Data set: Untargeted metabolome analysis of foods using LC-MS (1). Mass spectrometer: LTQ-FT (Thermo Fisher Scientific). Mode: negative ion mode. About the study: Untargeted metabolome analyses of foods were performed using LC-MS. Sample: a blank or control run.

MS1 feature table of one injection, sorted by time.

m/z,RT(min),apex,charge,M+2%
517.714,105.17,8.3e3,-,-
959.666,105.17,8.3e3,-,-
562.069,105.17,8.2e3,-,-
1065.973,105.17,8.1e3,-,-
479.706,105.17,8.1e3,1,-
560.317,105.17,8.0e3,-,-
677.019,105.17,7.7e3,-,-
561.192,105.17,7.7e3,-,-
748.637,105.17,7.7e3,-,-
1124.101,105.17,7.5e3,-,-
989.413,105.17,7.5e3,1,-
486.780,105.17,7.4e3,-,-
519.209,105.17,7.3e3,1,-
885.497,105.17,7.3e3,-,-
747.081,105.17,7.2e3,-,-
1249.276,105.17,7.2e3,1,-
609.639,105.17,7.1e3,-,-
610.561,105.17,6.9e3,-,-
778.633,105.17,6.8e3,-,-
1182.952,105.17,6.8e3,-,-
697.561,105.17,6.8e3,-,-
516.969,105.17,6.8e3,-,-
1127.626,105.17,6.7e3,-,-
618.682,105.17,6.6e3,-,-
832.532,105.17,6.5e3,-,-
673.215,105.17,6.4e3,-,-
957.423,105.17,6.0e3,1,-
847.063,105.17,6.0e3,-,-
1122.346,105.17,5.9e3,-,-
557.002,105.17,5.9e3,-,-
146.938,105.17,5.9e3,-,-
481.131,105.17,5.8e3,-,-
406.790,105.17,5.7e3,-,-
424.967,105.17,5.7e3,-,-
586.702,105.17,5.5e3,-,-
1101.354,105.17,5.4e3,-,-
292.867,105.17,5.2e3,-,-
326.828,105.17,5.1e3,-,-
1358.340,105.17,5.1e3,1,58
977.463,105.17,5.1e3,-,-
308.807,105.17,5.0e3,-,-
563.832,105.17,4.9e3,-,-
1125.861,105.17,4.9e3,-,-
846.066,105.17,4.8e3,-,-
1135.339,105.17,4.7e3,-,-
839.154,105.17,4.4e3,-,-
518.835,105.17,4.3e3,-,-
472.756,105.17,4.3e3,-,-
482.099,105.17,4.3e3,-,-
674.478,105.17,4.1e3,-,-
424.961,105.17,4.1e3,-,-
265.146,105.17,4.1e3,-,-
966.113,105.17,4.1e3,-,-
362.801,105.17,4.1e3,-,-
623.638,105.17,4.0e3,-,-
352.796,105.17,4.0e3,-,-
340.852,105.17,4.0e3,-,-
1356.345,105.17,4.0e3,-,-
613.688,105.17,3.9e3,-,-
320.807,105.17,3.8e3,-,-
394.610,105.17,3.8e3,-,-
559.445,105.17,3.8e3,-,-
671.957,105.17,3.8e3,-,-
681.567,105.17,3.6e3,-,-
407.778,105.17,3.6e3,-,-
479.847,105.17,3.6e3,-,-
518.460,105.17,3.5e3,-,-
864.522,105.17,3.5e3,-,-
541.705,105.17,3.5e3,-,-
483.721,105.17,3.5e3,-,-
1321.204,105.17,3.4e3,-,-
401.160,105.17,3.4e3,-,-
502.234,105.17,3.4e3,-,-
483.071,105.17,3.3e3,-,-
460.373,105.17,3.2e3,-,-
478.794,105.17,3.2e3,-,-
1247.281,105.17,3.2e3,1,-
1353.984,105.17,3.2e3,-,-
1348.902,105.17,3.2e3,-,-
924.559,105.17,3.1e3,-,-
564.718,105.17,3.1e3,-,-
411.075,105.17,3.1e3,-,-
1343.862,105.17,3.0e3,-,-
841.492,105.17,3.0e3,-,-
436.725,105.17,3.0e3,-,-
450.503,105.17,3.0e3,-,-
502.225,105.17,2.9e3,-,-
218.867,105.17,2.9e3,-,-
841.117,105.17,2.9e3,-,-
916.573,105.17,2.9e3,1,-
751.768,105.17,2.8e3,-,-
631.717,105.17,2.8e3,-,-
1129.398,105.17,2.8e3,-,-
561.630,105.17,2.8e3,-,-
959.496,105.17,2.8e3,-,-
560.754,105.17,2.8e3,-,-
789.186,105.17,2.7e3,-,-
520.336,105.17,2.7e3,-,-
656.633,105.17,2.5e3,-,-
562.509,105.17,2.4e3,-,-
